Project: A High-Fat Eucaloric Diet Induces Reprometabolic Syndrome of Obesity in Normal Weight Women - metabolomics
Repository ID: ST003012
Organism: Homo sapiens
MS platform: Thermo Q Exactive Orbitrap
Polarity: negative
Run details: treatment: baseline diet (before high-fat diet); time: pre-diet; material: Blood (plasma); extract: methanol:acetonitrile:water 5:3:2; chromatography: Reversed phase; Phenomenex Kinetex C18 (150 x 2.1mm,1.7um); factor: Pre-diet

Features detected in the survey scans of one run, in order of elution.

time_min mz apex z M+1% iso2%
2.96 199.062 2.4e5 - - -
2.96 179.057 2.4e5 - - -
2.96 139.050 2.2e5 - - -
2.96 226.073 2.0e5 - - -
2.96 203.104 2.0e5 - - -
2.96 235.074 2.0e5 - - -
2.96 282.111 2.0e5 - - -
2.96 219.089 1.9e5 - - -
2.96 242.105 1.9e5 - - -
2.96 201.097 1.9e5 - - -
2.96 337.236 1.9e5 - - -
2.96 269.116 1.8e5 - - -
2.96 374.282 1.8e5 - - -
2.96 176.046 1.8e5 - - -
2.96 268.095 1.8e5 - - -
2.96 281.127 1.7e5 - - -
2.96 65.060 1.7e5 - - -
2.96 540.436 1.7e5 - - -
2.96 533.456 1.7e5 - - -
2.96 270.111 1.6e5 - - -
2.96 236.094 1.6e5 - - -
2.96 190.109 1.6e5 - - -
2.96 172.051 1.6e5 - - -
2.96 137.082 1.6e5 - - -
2.96 154.040 1.6e5 - - -
2.96 263.105 1.5e5 - - -
2.96 253.085 1.5e5 - - -
2.96 128.024 1.5e5 - - -
2.96 244.084 1.5e5 - - -
2.96 262.085 1.5e5 - - -
2.96 318.122 1.5e5 - - -
2.96 194.049 1.5e5 - - -
2.96 239.069 1.5e5 - - -
2.96 145.059 1.4e5 - - -
2.96 317.127 1.4e5 - - -
2.96 218.068 1.4e5 - - -
2.96 296.127 1.3e5 - - -
2.96 277.096 1.3e5 - - -
2.96 190.062 1.3e5 - - -
2.96 256.095 1.3e5 - - -
2.96 259.095 1.2e5 - - -
2.96 303.112 1.2e5 - - -
2.96 192.088 1.1e5 - - -
2.96 144.030 1.1e5 - - -
2.96 320.271 1.1e5 - - -
2.96 238.110 1.1e5 - - -
2.96 294.111 1.1e5 - - -
2.96 110.023 1.0e5 - - -
2.96 151.070 1.0e5 - - -
2.96 353.281 9.9e4 - - -
2.96 295.143 9.9e4 - - -
2.96 139.061 9.3e4 - - -
2.97 174.041 2.6e5 - - -
2.97 231.100 2.1e5 - - -
2.97 185.046 2.0e5 - - -
2.97 729.626 1.6e5 - - -
2.97 340.204 1.3e5 - - -
2.97 220.084 1.1e5 - - -
2.97 807.603 9.4e4 - - -
2.97 792.555 8.6e4 - - -
2.97 83.000 7.5e4 - - -
2.97 722.514 2.9e5 - - -
2.97 573.453 1.3e5 - - -
2.97 473.364 1.3e5 - - -
2.98 67.950 1.7e5 - - -
2.98 717.528 1.3e5 - - -
2.99 349.236 2.8e5 - - -
2.99 70.312 1.7e5 - - -
2.99 116.914 8.9e4 - - -
3.00 378.240 1.8e5 - - -
3.00 363.252 1.6e5 - - -
3.00 755.642 1.6e5 - - -
3.00 116.893 1.5e5 - - -
3.00 207.088 1.1e5 - - -
3.00 294.111 9.3e4 - - -
3.00 157.122 9.1e4 - - -
3.01 201.957 1.3e5 - - -
3.01 84.021 1.3e5 - - -
3.01 248.080 1.2e5 - - -
3.01 206.068 1.1e5 - - -
3.01 129.054 1.0e5 - - -
3.01 299.099 1.0e5 - - -
3.01 284.127 9.2e4 - - -
3.01 106.028 8.8e4 - - -
3.01 185.070 8.3e4 - - -
3.01 101.034 7.1e4 - - -
3.01 140.024 7.1e4 - - -
3.01 128.009 6.8e4 - - -
3.02 611.384 2.8e5 - - -
3.02 701.595 1.8e5 - - -
3.02 591.464 1.7e5 - - -
3.02 473.385 1.3e5 - - -
3.02 449.364 1.2e5 - - -
3.02 236.094 8.6e4 - - -
3.02 185.027 8.0e4 - - -
3.02 389.331 7.6e4 - - -
3.02 84.725 6.9e4 - - -
3.02 533.352 3.7e5 - - -
3.02 116.941 9.9e4 - - -
3.02 159.942 9.7e4 - - -
3.02 280.095 7.8e4 - - -
3.03 389.289 8.6e4 - - -
3.04 227.202 7.5e4 - - -
3.04 93.019 7.5e4 - - -
3.05 66.016 7.3e4 - - -
3.05 351.203 1.1e5 - - -
3.05 100.925 8.7e4 - - -
3.05 785.671 8.5e4 - - -
3.05 451.325 7.5e4 - - -
3.06 284.127 8.7e4 - - -
3.06 239.060 6.7e4 - - -
3.06 133.944 7.9e4 - - -
3.07 116.933 3.0e5 - - -
3.08 326.188 2.0e5 - - -
3.08 139.061 9.5e4 - - -
3.08 594.376 8.9e4 - - -
3.08 206.076 7.8e4 - - -
3.08 185.027 7.4e4 - - -
3.08 535.408 7.3e4 - - -
3.09 687.579 1.7e5 - - -
3.09 493.390 1.5e5 - - -
3.09 612.332 1.0e5 - - -
3.09 157.122 7.5e4 - - -
3.09 298.156 7.9e4 - - -
3.09 217.854 7.6e4 - - -
3.10 131.009 3.1e5 - - -
3.10 72.992 1.9e5 - - -
3.10 159.999 1.5e5 - - -
3.10 204.052 9.4e4 - - -
3.10 192.088 8.5e4 - - -
3.11 154.061 1.5e5 - - -
3.11 137.054 1.3e5 - - -
3.11 265.096 1.3e5 - - -
3.11 213.078 1.2e5 - - -
3.11 834.529 1.1e5 - - -
3.11 593.479 1.1e5 - - -
3.11 76.987 1.1e5 - - -
3.11 211.081 9.9e4 - - -
3.11 163.098 9.3e4 - - -
3.11 190.109 9.1e4 - - -
3.11 309.122 8.9e4 - - -
3.11 258.100 8.0e4 - - -
3.11 540.436 7.8e4 - - -
3.11 175.073 7.7e4 - - -
3.11 176.065 7.2e4 - - -
3.11 285.111 6.3e4 - - -
3.11 93.019 9.8e4 - - -
3.11 212.077 8.5e4 - - -
3.11 231.089 7.0e4 - - -
3.12 491.375 1.4e5 - - -
3.12 236.094 1.0e5 - - -
3.12 271.095 8.5e4 - - -
3.12 116.914 8.1e4 - - -
3.12 366.268 6.5e4 - - -
3.13 133.998 7.8e4 - - -
3.14 425.364 2.6e5 1 35 -
3.14 160.936 9.2e4 - - -
3.14 277.185 8.5e4 - - -
3.14 248.080 8.2e4 - - -
3.14 158.059 6.4e4 - - -
3.14 129.054 7.3e4 - - -
3.15 238.110 8.3e4 - - -
3.15 151.025 8.3e4 - - -
3.15 144.922 7.7e4 - - -
3.15 216.052 6.4e4 - - -
3.16 201.957 1.1e5 - - -
3.16 580.361 1.1e5 - - -
3.16 159.942 1.0e5 - - -
3.16 306.123 8.3e4 - - -
3.16 100.925 7.9e4 - - -
3.16 585.529 7.7e4 - - -
3.17 802.561 8.0e4 - - -
3.17 183.042 7.0e4 - - -
3.17 106.028 9.6e4 - - -
3.18 213.053 1.3e5 - - -
3.18 344.138 1.0e5 - - -
3.18 551.363 8.6e4 - - -
3.18 213.097 7.9e4 - - -
3.18 403.307 7.8e4 - - -
3.18 94.979 6.4e4 - - -
3.18 180.041 6.3e4 - - -
3.19 779.570 7.9e4 - - -
3.19 294.111 1.1e5 - - -
3.20 135.944 2.5e5 - - -
3.20 94.028 1.2e5 - - -
3.20 140.024 9.8e4 - - -
3.20 149.035 8.8e4 - - -
3.20 83.000 8.7e4 - - -
3.20 168.077 7.4e4 - - -
3.20 147.075 7.2e4 - - -
3.20 139.061 7.2e4 - - -
3.20 295.265 1.1e5 - - -
3.20 245.116 9.0e4 - - -
3.20 220.084 7.6e4 - - -
3.21 206.076 6.8e4 - - -
3.21 329.270 6.2e4 - - -
3.22 66.016 8.4e4 - - -
3.23 248.080 9.1e4 - - -
3.23 174.933 7.9e4 - - -
3.23 702.598 7.8e4 - - -
